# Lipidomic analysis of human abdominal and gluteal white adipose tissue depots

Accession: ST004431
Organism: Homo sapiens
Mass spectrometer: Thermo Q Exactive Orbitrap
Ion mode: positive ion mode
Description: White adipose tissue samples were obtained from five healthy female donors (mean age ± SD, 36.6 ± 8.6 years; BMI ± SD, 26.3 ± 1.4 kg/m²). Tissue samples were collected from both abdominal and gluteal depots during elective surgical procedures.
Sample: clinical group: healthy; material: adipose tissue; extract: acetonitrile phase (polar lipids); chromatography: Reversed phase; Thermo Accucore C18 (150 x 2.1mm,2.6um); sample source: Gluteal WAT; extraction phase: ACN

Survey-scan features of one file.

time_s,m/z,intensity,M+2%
1995,417.8480,3.3e4,-
1995,600.8508,3.0e4,-
1995,614.5033,2.8e4,-
1995,279.0331,2.7e4,-
1995,379.9377,2.1e4,-
1995,334.2234,2.0e4,-
1998,586.2080,3.6e4,-
1998,315.9088,3.4e4,-
1998,358.8829,3.1e4,-
1998,373.9693,2.8e4,-
1998,351.9870,2.5e4,-
2001,430.7941,9.9e4,-
2001,300.0250,5.3e4,-
2001,307.9549,5.3e4,-
2001,532.8623,4.7e4,-
2001,628.7403,3.0e4,-
2001,280.9940,2.9e4,-
2001,436.8803,2.8e4,-
2001,530.8888,2.3e4,-
2001,346.2233,2.2e4,-
2001,794.7250,2.1e4,-
2003,464.8747,6.9e4,-
2003,326.9860,5.9e4,-
2003,292.9429,4.3e4,-
2003,313.9114,4.1e4,-
2003,357.9559,3.7e4,-
2003,456.9443,3.7e4,-
2003,316.9294,3.0e4,-
2003,437.9136,2.6e4,-
2003,264.9674,2.4e4,-
2003,354.8859,2.3e4,-
2003,335.0334,2.2e4,-
2003,696.7273,2.2e4,-
2003,659.9190,2.2e4,-
2003,668.7759,2.2e4,-
2003,257.9779,2.0e4,-
2003,339.2539,2.0e4,-
2003,484.8954,1.9e4,-
2006,266.9282,3.3e4,-
2006,341.8623,2.9e4,-
2006,459.8476,2.7e4,-
2006,394.9737,2.5e4,-
2006,325.9177,2.4e4,-
2006,600.7889,2.1e4,-
2006,284.1697,2.0e4,-
2009,348.9330,3.6e4,-
2009,551.5052,2.5e4,-
2009,338.9249,2.1e4,-
2009,286.2021,1.9e4,-
2012,385.9033,4.1e4,-
2012,486.8087,3.2e4,-
2012,684.7541,2.9e4,-
2012,370.9157,2.5e4,-
2012,717.4527,2.5e4,-
2012,774.5501,2.4e4,-
2012,258.1709,2.0e4,-
2014,284.9389,3.9e4,-
2014,376.8719,3.0e4,-
2014,546.8660,3.0e4,-
2014,436.9297,2.4e4,-
2014,463.8908,2.2e4,-
2014,360.2389,2.1e4,-
2014,519.9046,2.0e4,-
2014,820.7345,1.8e4,-
2017,652.5806,2.1e4,-
2020,337.2363,2.6e4,-
2020,445.9611,2.3e4,-
2020,752.7415,2.2e4,-
2023,554.7962,5.8e4,-
2023,622.8965,4.3e4,-
2023,433.8981,2.4e4,-
2023,257.1007,2.1e4,-
2025,527.8348,2.5e4,-
2025,616.7672,2.2e4,-
2025,527.8697,1.9e4,-
2028,274.9758,3.9e4,-
2028,430.8747,3.1e4,-
2028,283.1550,2.2e4,-
2031,496.8237,2.5e4,-
2031,540.9099,2.2e4,-
2031,796.7406,1.8e4,-
2034,292.9864,2.3e4,-
2034,458.3491,2.1e4,-
2036,303.9395,2.9e4,-
2036,504.8190,2.1e4,-
2039,440.8109,2.8e4,-
2039,542.8238,2.5e4,-
2039,328.0823,2.2e4,-
2039,329.1964,2.0e4,-
2039,472.3645,1.9e4,-
2042,652.2472,4.0e4,-
2042,359.9536,2.4e4,-
2042,696.4411,2.2e4,-
2045,470.8228,2.4e4,-
2045,261.1325,2.1e4,-
2045,343.2124,1.9e4,-
2047,316.2490,2.8e4,-
2047,299.1496,2.1e4,-
2047,342.8606,2.1e4,-
2050,372.3109,2.2e4,-
2050,644.9085,2.1e4,-
2053,433.8980,2.4e4,-
2053,340.2602,2.3e4,-
2055,630.2336,2.9e4,-
2055,299.8954,2.4e4,-
2055,878.8174,2.3e4,-
2055,838.7505,2.0e4,-
2058,346.2233,2.3e4,-
2058,337.2361,2.2e4,-
2061,633.8173,2.3e4,-
2061,540.9093,2.0e4,-
2061,329.2522,1.7e4,-
2064,360.3116,2.3e4,-
2066,475.3837,2.1e4,-
2066,256.2641,2.0e4,-
2069,334.2232,2.3e4,-
2069,484.3455,2.1e4,-
2069,618.7716,2.0e4,-
2069,680.5843,2.0e4,-
2075,849.7762,2.1e4,-
2080,402.2858,2.0e4,-
2080,295.1534,2.0e4,-
2083,318.2282,2.1e4,-
2083,337.2364,2.0e4,-
